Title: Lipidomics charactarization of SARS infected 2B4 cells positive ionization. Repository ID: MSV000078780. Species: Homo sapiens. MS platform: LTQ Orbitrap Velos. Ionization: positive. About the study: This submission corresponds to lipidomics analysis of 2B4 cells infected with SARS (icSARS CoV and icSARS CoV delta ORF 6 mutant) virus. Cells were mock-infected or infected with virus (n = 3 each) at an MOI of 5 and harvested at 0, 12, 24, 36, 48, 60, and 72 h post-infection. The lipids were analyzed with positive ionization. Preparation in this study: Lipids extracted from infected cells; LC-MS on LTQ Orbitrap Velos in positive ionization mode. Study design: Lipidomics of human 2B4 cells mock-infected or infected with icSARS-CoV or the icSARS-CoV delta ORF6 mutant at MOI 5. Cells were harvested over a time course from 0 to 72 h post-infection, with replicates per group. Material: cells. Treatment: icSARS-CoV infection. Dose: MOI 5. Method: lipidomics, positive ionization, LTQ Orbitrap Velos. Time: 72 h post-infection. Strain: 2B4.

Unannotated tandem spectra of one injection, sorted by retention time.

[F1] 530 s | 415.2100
119.0108; 999 | 295.0703; 267 | 397.2158; 142 | 277.0659; 77 | 398.1259; 73 | 126.9521; 72 | 132.9786; 46 | 279.1429; 43 | 247.0515; 34 | 91.0446; 33 | 151.0121; 25

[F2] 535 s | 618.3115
601.2354; 999 | 583.2730; 974 | 600.1975; 751 | 486.1294; 120 | 507.3568; 99 | 610.0656; 94 | 565.1943; 91 | 527.0641; 82 | 487.1668; 81 | 609.2922; 77 | 555.2982; 73 | 504.2371; 71 | 509.1558; 69 | 572.3101; 65 | 588.2530; 65 | 574.3749; 65 | 339.2225; 63 | 483.1815; 62 | 581.9028; 55 | 505.1655; 52 | 520.5263; 51 | 291.0893; 50

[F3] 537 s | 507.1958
490.1758; 999 | 427.1542; 325 | 489.2691; 122 | 472.1868; 90 | 477.2907; 28 | 451.2079; 26 | 488.3693; 25 | 461.2937; 24 | 471.3279; 23

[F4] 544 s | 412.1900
395.1391; 999 | 227.0244; 762 | 209.0522; 185 | 394.3908; 116 | 132.9991; 41

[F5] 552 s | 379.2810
265.1569; 999 | 309.1558; 603 | 361.1777; 202 | 333.2158; 155 | 303.1982; 136 | 362.1192; 79 | 349.2478; 65 | 233.0829; 53 | 343.2526; 29 | 286.1366; 27 | 323.1868; 26

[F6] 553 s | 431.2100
119.0854; 999 | 135.0802; 907 | 133.0646; 206 | 195.1377; 196 | 134.0679; 99 | 281.1742; 95 | 98.9841; 70 | 120.0887; 56 | 158.9638; 41 | 117.0697; 23 | 413.0750; 23

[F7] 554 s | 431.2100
119.0548; 999 | 135.0483; 814 | 281.1308; 525 | 413.1800; 517 | 311.1120; 210 | 295.0625; 166 | 343.1531; 157 | 267.1126; 141 | 280.1119; 127 | 325.1758; 124 | 320.8840; 114 | 318.9800; 110 | 279.0998; 97 | 133.0338; 90 | 120.0348; 87 | 320.0964; 79 | 412.2170; 63 | 126.9846; 58 | 387.2242; 53 | 293.0639; 51 | 149.0157; 40 | 277.0746; 36

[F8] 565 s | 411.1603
132.9798; 999 | 243.0467; 882 | 393.1894; 650 | 317.0981; 570 | 355.1482; 393 | 293.1525; 356 | 237.0830; 286 | 261.0624; 232 | 265.0916; 229 | 277.1358; 204 | 394.1812; 177 | 305.0855; 147 | 210.1480; 129 | 111.0059; 120 | 211.0439; 108 | 267.0929; 106 | 337.1389; 100 | 365.1612; 85 | 383.1974; 76 | 375.2186; 57 | 215.0497; 57 | 351.0791; 46

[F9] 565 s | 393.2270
233.1530; 999 | 337.0229; 188 | 393.2271; 78 | 323.2185; 45

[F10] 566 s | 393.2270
233.1585; 999 | 375.2082; 153 | 337.0315; 124 | 323.2211; 62 | 161.0534; 32 | 347.1740; 20 | 376.2115; 20

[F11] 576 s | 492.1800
475.2275; 999 | 474.2437; 680 | 457.1277; 316 | 446.2255; 219 | 483.1754; 179 | 415.1350; 129 | 358.0850; 118 | 475.9947; 103 | 473.5076; 94 | 483.9268; 93 | 429.1980; 88 | 298.2051; 84 | 436.3111; 80 | 432.2812; 80 | 297.1781; 79 | 464.2116; 49 | 462.3139; 44 | 239.1450; 43 | 342.1302; 39 | 341.0850; 36 | 431.3339; 36 | 135.0755; 34

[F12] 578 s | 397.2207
379.1715; 999 | 265.1061; 322 | 185.0626; 287 | 369.1672; 211 | 195.0534; 159 | 119.0269; 138 | 133.0049; 125 | 327.0818; 124 | 173.1230; 114 | 361.2405; 105 | 341.1464; 92 | 351.0876; 88 | 380.1501; 88 | 355.1381; 87 | 201.0659; 82 | 279.1352; 81 | 223.0956; 75 | 283.2307; 66 | 247.1327; 64 | 269.1178; 60 | 155.0668; 44 | 229.0383; 43

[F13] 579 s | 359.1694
341.1510; 999 | 297.1686; 549 | 315.1855; 427 | 313.1318; 309 | 285.1004; 305 | 342.1663; 112 | 296.1209; 91 | 323.1654; 81 | 327.1825; 71 | 331.1710; 70 | 265.0958; 67 | 277.0144; 62 | 257.0862; 54 | 251.1492; 51 | 303.1693; 49 | 241.0836; 46 | 295.1517; 42 | 343.0185; 41 | 238.1101; 40 | 278.1009; 38 | 299.1571; 34 | 203.1005; 33

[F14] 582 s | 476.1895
119.0201; 999 | 430.1860; 856 | 459.2264; 466 | 399.1631; 320 | 251.0874; 285 | 458.2075; 280 | 413.1772; 269 | 279.0735; 259 | 420.2132; 252 | 267.1326; 250 | 356.0345; 189 | 441.2050; 140 | 223.1093; 81 | 132.9737; 77 | 297.0803; 74 | 180.0918; 67 | 338.1050; 60 | 400.1474; 57 | 419.2195; 55 | 135.1003; 40 | 263.0764; 39 | 412.1098; 38

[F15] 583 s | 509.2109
492.1956; 999 | 491.2726; 707 | 381.1598; 650 | 453.1971; 247 | 474.2284; 227 | 490.4370; 129 | 424.1552; 101 | 481.2414; 88 | 463.2423; 87 | 300.1789; 86 | 465.2344; 62 | 411.3081; 61 | 479.2413; 59 | 473.2672; 58 | 492.9396; 56 | 409.2257; 44 | 341.1468; 39 | 422.3200; 39 | 382.2621; 38 | 500.6506; 35 | 452.5015; 32 | 449.1817; 32

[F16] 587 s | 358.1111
191.1062; 999 | 269.1269; 300 | 148.0514; 190 | 109.1010; 146 | 149.0593; 82 | 155.1059; 72 | 255.1005; 70 | 296.1923; 69 | 295.1879; 66 | 312.1204; 48 | 257.1254; 45 | 120.0568; 45 | 288.0059; 44 | 340.1912; 40 | 298.1263; 40 | 339.2350; 38 | 339.1957; 37 | 233.1510; 36 | 211.0743; 35 | 311.1624; 34 | 167.0706; 33 | 137.0959; 29

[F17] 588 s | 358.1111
340.1091; 999 | 312.1195; 551 | 341.0966; 415 | 191.0795; 366 | 295.1699; 325 | 149.0720; 251 | 269.0951; 131 | 323.1564; 115 | 277.1653; 91 | 342.0036; 90 | 213.0613; 87 | 294.0893; 81 | 282.0733; 70 | 167.0302; 70 | 247.0194; 62 | 210.9576; 55 | 339.2016; 55 | 322.2413; 52 | 314.1681; 50 | 296.2000; 50 | 246.1158; 46 | 106.9865; 41

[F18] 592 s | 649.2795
558.1875; 999 | 576.1523; 911 | 530.1966; 538 | 512.1958; 412 | 632.3412; 384 | 614.2643; 282 | 631.4366; 278 | 514.2591; 237 | 532.2542; 161 | 588.3594; 130 | 420.1915; 123 | 619.5816; 67 | 630.7725; 56 | 603.1896; 54 | 613.3809; 49 | 589.3349; 46 | 576.8974; 42 | 476.1200; 41 | 607.1556; 32 | 458.2531; 28 | 555.3021; 27 | 339.3046; 27

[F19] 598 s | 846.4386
415.2172; 999 | 432.2825; 752 | 661.6433; 305 | 828.6030; 201 | 811.5372; 138 | 460.3387; 122 | 647.6945; 77 | 829.7171; 65 | 509.5179; 62 | 662.5713; 58 | 665.5831; 50 | 405.2330; 49 | 663.4589; 47 | 397.3555; 46 | 564.7723; 43 | 643.5264; 39 | 846.4413; 36 | 721.3359; 36 | 775.4750; 34 | 810.4664; 34 | 731.3829; 34 | 317.1191; 33

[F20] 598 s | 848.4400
830.5839; 999 | 663.6693; 897 | 848.4364; 892 | 831.4442; 744 | 813.4579; 632 | 649.5764; 452 | 747.8154; 446 | 715.5457; 392 | 434.3521; 341 | 767.3948; 254 | 760.5400; 233 | 774.3022; 231 | 416.2943; 211 | 674.0656; 185 | 829.8549; 182 | 433.1971; 181 | 734.4662; 173 | 432.2926; 166 | 517.3507; 164 | 745.3901; 163 | 743.4697; 163 | 817.5454; 158

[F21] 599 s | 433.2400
416.1923; 999 | 415.1773; 376 | 135.0692; 115 | 299.1206; 82 | 135.9788; 78 | 387.2147; 70 | 298.0952; 66 | 320.9133; 62 | 397.2256; 55 | 377.1535; 51 | 119.1247; 49 | 322.9492; 44 | 120.0780; 41 | 236.1255; 37 | 297.2064; 34 | 405.2319; 32 | 235.0876; 32 | 281.0759; 28 | 363.2212; 24 | 391.1366; 22 | 403.3354; 21 | 137.0486; 20

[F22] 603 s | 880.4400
665.3976; 999 | 450.1284; 359 | 845.4662; 190 | 862.3312; 181 | 863.3992; 111 | 834.5467; 42 | 695.6584; 41 | 827.5317; 39 | 620.6895; 33 | 821.5305; 32 | 836.6705; 32 | 835.5114; 29 | 820.6042; 25 | 316.0723; 24 | 850.5367; 22 | 865.3766; 21 | 793.5836; 21 | 824.4686; 21 | 832.3878; 21 | 861.0800; 20

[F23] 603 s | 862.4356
844.4707; 999 | 845.5585; 682 | 677.5700; 673 | 827.4911; 670 | 651.6555; 310 | 806.4694; 181 | 799.2640; 171 | 695.4028; 158 | 605.7615; 138 | 602.5836; 132 | 733.3138; 131 | 734.5092; 130 | 826.3918; 129 | 788.3368; 125 | 701.7370; 118 | 728.5363; 118 | 743.4637; 108 | 758.3705; 107 | 816.2706; 102 | 818.4929; 98 | 746.5815; 93 | 691.0890; 90

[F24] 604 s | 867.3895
437.1793; 999 | 453.1589; 415 | 849.4305; 266 | 850.4259; 94 | 607.5765; 87 | 585.5901; 80 | 682.6608; 67 | 807.5714; 51 | 832.3915; 45 | 811.3887; 45 | 697.3771; 40 | 823.4962; 33 | 835.5757; 31 | 839.4748; 31 | 821.3252; 22

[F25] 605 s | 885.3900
454.1669; 999 | 453.1626; 681 | 455.2034; 633 | 625.5543; 577 | 283.0533; 242 | 867.3849; 144 | 603.6393; 124 | 885.3819; 98 | 850.2586; 62 | 868.4584; 61 | 624.6389; 33 | 700.6182; 29 | 341.3283; 24 | 805.5229; 22 | 643.6245; 21

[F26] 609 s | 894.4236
876.4267; 999 | 877.3901; 848 | 859.4622; 439 | 709.6221; 248 | 612.6410; 182 | 858.8357; 161 | 834.2543; 149 | 634.5808; 141 | 848.4071; 126 | 611.6551; 122 | 760.4416; 92 | 838.4289; 90 | 743.3009; 80 | 759.3180; 75 | 835.7035; 74 | 761.3865; 73 | 453.3216; 60 | 878.4901; 60 | 794.7179; 59 | 831.5820; 58 | 647.6813; 56 | 665.3923; 55

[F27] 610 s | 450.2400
433.2035; 999 | 432.3270; 242 | 383.2301; 218 | 394.1063; 102 | 415.2236; 62 | 431.3029; 50 | 299.1185; 46 | 393.0631; 37 | 298.0912; 30 | 316.2220; 28 | 404.1718; 25

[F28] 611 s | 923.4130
905.5337; 999 | 663.5497; 809 | 773.3165; 437 | 493.0638; 272 | 643.2479; 234 | 879.3182; 219 | 891.4602; 214 | 625.2677; 181 | 888.4207; 164 | 495.2117; 161 | 863.6152; 157 | 738.4801; 144 | 906.5937; 140 | 494.2236; 139 | 453.2002; 132 | 877.5079; 132 | 639.1812; 126 | 887.3973; 120 | 904.8807; 118 | 627.2885; 108 | 880.3526; 102 | 789.5954; 102

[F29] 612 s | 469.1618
319.0799; 999 | 469.1612; 309 | 451.2046; 118 | 321.0853; 66 | 409.2849; 22 | 297.0644; 21 | 452.1652; 21 | 133.0023; 21 | 450.2598; 21

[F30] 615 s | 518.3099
184.0732; 999 | 113.0592; 709 | 501.0222; 497 | 119.0858; 361 | 191.1065; 282 | 198.8848; 266 | 184.0946; 265 | 199.9397; 258 | 251.1940; 247 | 175.9190; 219 | 144.0719; 212 | 226.0983; 209 | 421.7044; 208 | 334.7276; 200 | 269.1855; 199 | 332.8445; 189

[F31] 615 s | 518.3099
501.1826; 999 | 483.2805; 662 | 500.2726; 483 | 465.1568; 94 | 462.2830; 78 | 442.2179; 76 | 509.5302; 73 | 461.2710; 68 | 472.2855; 64 | 488.1387; 48 | 184.1003; 48 | 297.0955; 41 | 499.2858; 40 | 482.3037; 39 | 473.2705; 36 | 445.2341; 35 | 412.1973; 35 | 502.2861; 34 | 475.2215; 34 | 424.2277; 33 | 253.2154; 31 | 407.2589; 30

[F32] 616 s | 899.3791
881.3998; 999 | 639.5630; 816 | 882.3915; 437 | 453.3215; 271 | 643.4045; 224 | 299.0579; 191 | 714.6282; 160 | 853.3951; 139 | 869.1247; 139 | 839.6133; 133 | 638.7784; 132 | 487.2009; 125 | 863.3666; 123 | 601.5125; 123 | 864.4529; 123 | 805.2125; 111 | 871.3856; 105 | 603.3073; 103 | 867.3616; 102 | 657.5408; 99 | 737.5464; 91 | 736.3559; 87

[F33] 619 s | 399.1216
381.1882; 999 | 119.0142; 397 | 297.1140; 334 | 299.1043; 283 | 249.0497; 243 | 212.9949; 227 | 187.0716; 181 | 329.0896; 159 | 363.1732; 146 | 353.1665; 123 | 285.0645; 107 | 133.0074; 87 | 369.1689; 77 | 195.0202; 72 | 371.1551; 69 | 382.2074; 67 | 357.2278; 59 | 343.0738; 58 | 380.2646; 55 | 293.0660; 53 | 120.0413; 40 | 199.0764; 36

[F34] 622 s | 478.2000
460.2014; 999 | 461.2356; 854 | 432.1946; 800 | 119.0389; 522 | 120.0312; 321 | 415.2221; 240 | 251.1118; 145 | 328.1557; 144 | 253.1902; 130 | 422.2423; 127 | 469.6521; 122 | 443.2261; 115 | 358.0957; 114 | 209.0705; 102 | 281.0883; 102 | 121.0440; 98 | 252.1134; 98 | 344.2032; 89 | 459.2568; 87 | 429.2083; 82 | 280.0773; 81 | 341.2830; 77

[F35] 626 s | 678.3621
661.4316; 999 | 184.0210; 282 | 493.3531; 172 | 660.3534; 169 | 643.4163; 61 | 632.2111; 29 | 642.5043; 26 | 291.2328; 25

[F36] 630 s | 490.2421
473.2468; 999 | 472.2158; 450 | 415.1715; 218 | 417.2884; 198 | 416.1843; 111 | 455.1937; 108 | 444.2512; 104 | 297.1021; 96 | 376.2234; 91 | 454.2445; 43 | 430.4370; 41 | 311.1679; 40 | 262.1890; 39 | 446.3436; 39 | 354.1902; 35 | 340.1477; 34 | 375.3011; 34 | 481.2072; 33 | 189.1312; 32 | 458.2672; 31 | 402.1587; 29 | 344.2280; 29

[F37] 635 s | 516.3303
499.2967; 999 | 498.2789; 596 | 415.2535; 402 | 481.2640; 285 | 382.1939; 193 | 486.3429; 192 | 460.3048; 166 | 375.2784; 152 | 138.0774; 113 | 456.3585; 84 | 470.3191; 64 | 497.4274; 61 | 474.7828; 61 | 473.3120; 60 | 427.3065; 58 | 293.1848; 58 | 507.2787; 51 | 453.3071; 49 | 290.0388; 47 | 480.2848; 42 | 488.2794; 40 | 461.2887; 39

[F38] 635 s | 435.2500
307.1863; 999 | 98.9839; 825 | 389.2645; 672 | 379.1665; 629 | 99.0803; 609 | 247.1665; 603 | 108.0441; 580 | 119.0849; 482 | 233.1519; 468 | 171.1012; 399 | 233.0762; 381 | 210.1839; 361 | 98.0821; 286 | 275.7771; 284 | 336.8854; 284 | 281.2007; 278 | 183.2162; 277 | 130.1322; 269 | 269.9789; 267 | 171.0031; 265 | 254.7397; 263 | 346.3589; 263

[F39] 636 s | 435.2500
418.1966; 999 | 417.2409; 345 | 379.1184; 166 | 399.1498; 71 | 389.2424; 65 | 287.1408; 63 | 323.0161; 61 | 324.1140; 57 | 363.1973; 45 | 368.1696; 45 | 375.1784; 37 | 400.1857; 32 | 171.0594; 32 | 319.1866; 29 | 317.0871; 29 | 321.1304; 25 | 361.2085; 25 | 365.2651; 24 | 391.2033; 23 | 403.1893; 23 | 225.1544; 22 | 360.0729; 22

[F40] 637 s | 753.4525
736.4597; 999 | 693.5278; 916 | 339.1927; 715 | 735.3474; 587 | 293.2627; 381 | 233.1744; 266 | 718.4497; 227 | 709.4133; 153 | 707.4338; 124 | 279.1509; 98 | 437.3946; 87 | 675.5237; 67 | 673.4606; 57 | 680.3307; 57 | 619.1266; 51 | 651.3937; 49 | 455.3900; 48 | 712.4117; 47 | 389.2587; 47 | 620.2572; 46 | 700.4240; 45 | 721.3408; 44

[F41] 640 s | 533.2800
412.1647; 999 | 515.2755; 973 | 413.1555; 858 | 308.0685; 774 | 236.0961; 669 | 398.1553; 630 | 235.0949; 526 | 119.0275; 494 | 307.0758; 473 | 132.9831; 436 | 399.1839; 422 | 516.2967; 420 | 309.0777; 355 | 237.0947; 344 | 244.0517; 316 | 411.1690; 301 | 133.9499; 286 | 120.0370; 269 | 243.0360; 254 | 397.1694; 200 | 279.0612; 184 | 280.0581; 175

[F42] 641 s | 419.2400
120.0273; 999 | 119.0356; 863 | 401.1932; 524 | 121.0151; 419 | 298.0825; 275 | 299.0811; 229 | 363.1417; 225 | 283.0930; 169 | 297.0717; 140 | 122.0482; 77 | 280.1443; 76 | 281.0990; 70 | 402.2307; 69 | 345.1095; 69 | 373.1717; 58 | 383.1809; 54 | 126.9936; 52 | 128.9742; 51 | 279.1686; 47 | 132.9922; 46 | 400.2206; 40 | 296.0754; 38

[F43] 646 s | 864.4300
653.6046; 999 | 679.6129; 814 | 846.6024; 756 | 847.5900; 713 | 646.1613; 271 | 829.4610; 173 | 661.8990; 147 | 450.1061; 140 | 741.3413; 115 | 563.6116; 108 | 709.5234; 99 | 665.5494; 92 | 265.1587; 91 | 596.3527; 90 | 415.1675; 85 | 635.7466; 79 | 834.5049; 77 | 620.0460; 74 | 755.3998; 66 | 804.8577; 62 | 445.2654; 61 | 602.3771; 58

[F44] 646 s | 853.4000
438.1953; 999 | 437.1926; 700 | 439.1996; 623 | 340.8223; 71 | 202.8671; 68 | 841.4978; 65 | 259.0672; 62 | 766.2064; 62 | 152.0085; 62 | 209.1521; 62 | 239.1292; 59 | 212.9515; 58 | 233.0663; 58 | 499.6532; 58 | 328.0543; 57 | 208.0421; 52

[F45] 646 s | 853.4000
438.1924; 999 | 439.1869; 737 | 437.1977; 677 | 654.5574; 120 | 836.5094; 91 | 835.5867; 59 | 834.9298; 43 | 793.5262; 40 | 423.2403; 35 | 668.6381; 34 | 653.5677; 28 | 818.5337; 26 | 667.6243; 21

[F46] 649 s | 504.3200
487.3282; 999 | 431.2751; 171 | 469.2654; 138 | 363.2293; 110 | 486.3191; 104 | 415.2978; 65 | 458.3165; 38 | 461.3048; 21

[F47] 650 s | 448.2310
392.1087; 999 | 391.1044; 175 | 281.1247; 132 | 133.0651; 118 | 113.0603; 107 | 135.0785; 82 | 296.2967; 79 | 109.1231; 77 | 217.0990; 74 | 253.7690; 70 | 205.9689; 66

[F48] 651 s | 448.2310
431.1929; 999 | 392.0963; 412 | 430.2537; 181 | 391.1491; 96 | 314.1167; 53 | 432.0569; 51 | 413.2271; 47 | 417.2543; 42 | 297.0616; 36 | 309.1160; 31 | 313.1860; 28 | 404.2350; 27 | 393.0922; 25 | 377.3818; 23 | 239.2557; 20

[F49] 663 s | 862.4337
677.5637; 999 | 827.4498; 796 | 844.4924; 532 | 651.5744; 452 | 845.5178; 381 | 726.7750; 245 | 547.3877; 225 | 807.4287; 215 | 819.4876; 204 | 486.2158; 203 | 655.5844; 163 | 775.6689; 148 | 208.0256; 140 | 733.3672; 139 | 818.6234; 132 | 809.3481; 127 | 760.4518; 111 | 800.3429; 105 | 735.9172; 97 | 799.2540; 90 | 473.4871; 78 | 236.1670; 76

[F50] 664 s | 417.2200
119.0581; 999 | 120.0263; 729 | 297.1042; 253 | 121.0215; 195 | 296.1041; 193 | 279.0961; 87 | 126.9831; 72 | 133.0470; 59 | 278.1076; 55 | 295.1182; 52 | 399.2108; 47 | 127.9928; 46 | 91.0716; 36 | 134.0294; 35 | 281.1070; 33 | 249.1099; 25 | 248.1175; 23 | 129.0352; 23 | 280.1123; 22 | 277.1045; 21

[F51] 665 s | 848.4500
416.1980; 999 | 415.1882; 629 | 417.2261; 464 | 747.4855; 231 | 433.1826; 213 | 434.1819; 98 | 831.5159; 80 | 432.2368; 75 | 830.0903; 74 | 663.7509; 71 | 649.5788; 65 | 533.3605; 59 | 830.7409; 54 | 295.1447; 49 | 532.3485; 42 | 397.2016; 37 | 795.2116; 34 | 813.4865; 34 | 748.3273; 29 | 805.0860; 29 | 509.3557; 28 | 221.9576; 27

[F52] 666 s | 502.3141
485.2792; 999 | 484.2889; 373 | 429.1386; 239 | 415.1806; 210 | 361.3074; 147 | 413.1723; 127 | 373.0669; 120 | 467.2841; 96 | 372.1890; 93 | 472.2517; 91 | 428.2310; 79 | 323.0437; 68 | 483.3884; 48 | 443.1364; 45 | 195.1500; 45 | 432.2633; 38 | 402.0909; 37 | 119.0893; 36 | 397.2534; 34 | 430.1433; 31 | 459.2273; 30 | 411.2674; 29

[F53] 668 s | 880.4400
793.5922; 999 | 862.4193; 592 | 863.4246; 497 | 845.4953; 256 | 844.4791; 170 | 827.4831; 152 | 806.1816; 145 | 695.6611; 123 | 849.6684; 122 | 820.4668; 115 | 824.5077; 97 | 466.1868; 96 | 817.3339; 84 | 578.7372; 83 | 764.4871; 81 | 579.6221; 81 | 836.3187; 80 | 407.2179; 77 | 853.3409; 71 | 605.5740; 68 | 449.2863; 65 | 681.5815; 63

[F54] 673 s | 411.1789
132.9874; 999 | 261.0538; 478 | 243.0600; 320 | 393.2123; 298 | 277.0338; 177 | 111.0033; 108 | 392.2955; 80 | 215.0386; 77 | 394.2484; 61 | 365.1888; 55 | 375.2885; 52 | 105.0126; 29 | 201.0491; 29 | 119.0232; 28 | 283.0741; 28 | 351.2579; 25 | 355.1400; 24 | 376.2331; 21

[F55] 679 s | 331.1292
275.0492; 999 | 174.9646; 554 | 231.0285; 359 | 313.1492; 262 | 226.9957; 79 | 312.2728; 67 | 180.9499; 61 | 285.1270; 41 | 303.1294; 38 | 101.0140; 34 | 295.1415; 33 | 249.0929; 27 | 301.1019; 27 | 274.2011; 22 | 271.1283; 21

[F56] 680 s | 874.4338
689.5792; 999 | 857.2905; 916 | 856.4211; 694 | 874.4418; 615 | 741.3668; 592 | 614.6363; 400 | 559.1851; 335 | 839.4106; 327 | 773.6149; 280 | 787.5778; 255 | 740.4146; 170 | 723.2576; 147 | 283.0639; 129 | 793.4426; 121 | 606.6733; 113 | 592.5455; 111 | 569.3265; 95 | 828.4339; 94 | 821.4913; 93 | 811.4545; 88 | 864.7966; 80 | 760.5339; 79

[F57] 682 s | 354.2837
103.0683; 999 | 175.0987; 789 | 337.1650; 465

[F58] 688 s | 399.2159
119.0379; 999 | 279.0861; 339 | 261.0637; 192 | 381.1853; 174 | 263.1033; 106 | 128.9826; 73 | 299.1226; 59 | 132.9984; 52 | 249.0900; 33 | 363.1880; 28 | 329.1564; 27 | 353.1721; 27 | 110.9625; 26 | 120.1259; 24 | 343.1712; 23 | 150.9992; 21 | 285.1546; 20

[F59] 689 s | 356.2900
286.0091; 999 | 103.0751; 822 | 285.0088; 366 | 104.0785; 362 | 105.0790; 167 | 91.0573; 135 | 338.2174; 79 | 269.9775; 59 | 267.9993; 49 | 268.9780; 41 | 119.0697; 36 | 340.0353; 30 | 356.2901; 25 | 165.1367; 22 | 163.1328; 20

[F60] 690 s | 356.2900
103.0572; 999 | 339.2163; 794 | 177.0805; 512 | 175.0437; 481 | 104.0411; 467 | 176.0817; 447 | 105.0522; 332 | 338.2776; 321 | 267.9771; 121 | 266.9575; 49 | 300.0978; 25 | 320.1300; 23

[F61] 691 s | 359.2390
341.1698; 999 | 303.1033; 219 | 313.1570; 162 | 342.1277; 149 | 331.1567; 117 | 323.1898; 113 | 321.2103; 106 | 299.1248; 99 | 285.0778; 97 | 327.1201; 85 | 315.1743; 57 | 271.0982; 56 | 287.2096; 55 | 317.1544; 49 | 277.0919; 44 | 197.0257; 39 | 274.9631; 39 | 253.2067; 31 | 269.1052; 31 | 289.1430; 30 | 296.2422; 29 | 243.2126; 29

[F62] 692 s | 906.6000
888.4310; 999 | 605.6580; 905 | 889.6004; 871 | 871.5115; 777 | 897.6322; 414 | 821.5265; 310 | 874.3975; 297 | 848.3760; 260 | 646.8145; 257 | 802.4464; 213 | 645.4030; 193 | 581.1892; 183 | 850.5114; 173 | 721.4152; 173 | 585.3280; 172 | 860.5672; 172 | 870.6669; 170 | 857.5536; 170 | 695.4224; 153 | 478.4895; 152 | 831.2611; 136 | 747.6096; 133

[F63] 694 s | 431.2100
413.1798; 999 | 357.1665; 698 | 414.1390; 588 | 385.1743; 268 | 297.0880; 249 | 320.8232; 200 | 415.0345; 177 | 318.9373; 128 | 396.1990; 94 | 395.2049; 92 | 356.2531; 91 | 343.0014; 91 | 375.1558; 89 | 119.0824; 86 | 281.1762; 86 | 279.1298; 82 | 133.0105; 79 | 135.0372; 65 | 371.1631; 63 | 412.2266; 63 | 368.2828; 57 | 280.0845; 57
